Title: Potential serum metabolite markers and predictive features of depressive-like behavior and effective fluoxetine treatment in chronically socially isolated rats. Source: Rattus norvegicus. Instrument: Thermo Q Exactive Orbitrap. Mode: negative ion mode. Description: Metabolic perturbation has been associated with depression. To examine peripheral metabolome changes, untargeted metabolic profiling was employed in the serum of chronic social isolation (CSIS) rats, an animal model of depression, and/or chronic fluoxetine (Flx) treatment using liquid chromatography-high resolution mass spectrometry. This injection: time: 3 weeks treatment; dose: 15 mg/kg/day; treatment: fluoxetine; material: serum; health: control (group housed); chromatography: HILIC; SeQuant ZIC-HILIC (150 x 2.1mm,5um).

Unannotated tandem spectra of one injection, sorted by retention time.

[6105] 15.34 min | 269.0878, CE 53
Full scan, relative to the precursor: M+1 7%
strong (>30%): 89.0250 63.9446 210.2157 76.0095 114.8707 139.1699

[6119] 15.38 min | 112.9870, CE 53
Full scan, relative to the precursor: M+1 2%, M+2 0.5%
strong (>30%): 68.9958
medium (5-30%): 85.0304 79.9576 53.9924

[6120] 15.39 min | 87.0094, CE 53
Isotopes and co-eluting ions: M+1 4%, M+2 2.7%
strong (>30%): 87.0092
medium (5-30%): 50.3362 56.6355 65.3702

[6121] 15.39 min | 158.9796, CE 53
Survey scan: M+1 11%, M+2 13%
strong (>30%): 102.9897 130.9846
weak (<5%): 108.9116 86.0150

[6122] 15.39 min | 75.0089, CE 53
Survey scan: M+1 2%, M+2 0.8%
strong (>30%): 75.0089
medium (5-30%): 50.8514 64.6469

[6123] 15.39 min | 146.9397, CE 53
strong (>30%): 61.9883
medium (5-30%): 102.9501 87.9261 89.0251

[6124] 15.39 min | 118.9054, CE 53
strong (>30%): 75.4766 93.2585 105.4310 109.5431 78.8000 86.0325 50.0201

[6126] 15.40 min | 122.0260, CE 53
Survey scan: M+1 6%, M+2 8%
strong (>30%): 61.9882 94.0307 122.0265 87.0119

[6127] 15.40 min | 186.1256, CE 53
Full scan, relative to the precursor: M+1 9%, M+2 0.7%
strong (>30%): 131.0840
medium (5-30%): 116.6171 90.8878 104.7859

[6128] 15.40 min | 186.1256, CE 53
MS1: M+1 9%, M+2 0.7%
strong (>30%): 131.0837
medium (5-30%): 152.1884 132.2922 55.0300 108.6030 97.6877 67.3537

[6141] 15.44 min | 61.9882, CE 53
strong (>30%): 61.9883

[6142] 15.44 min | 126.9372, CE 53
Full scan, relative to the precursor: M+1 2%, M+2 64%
strong (>30%): 82.9466 82.4008 54.6629 84.1308 51.5981 58.2382 79.6994 65.1124
medium (5-30%): 50.0520
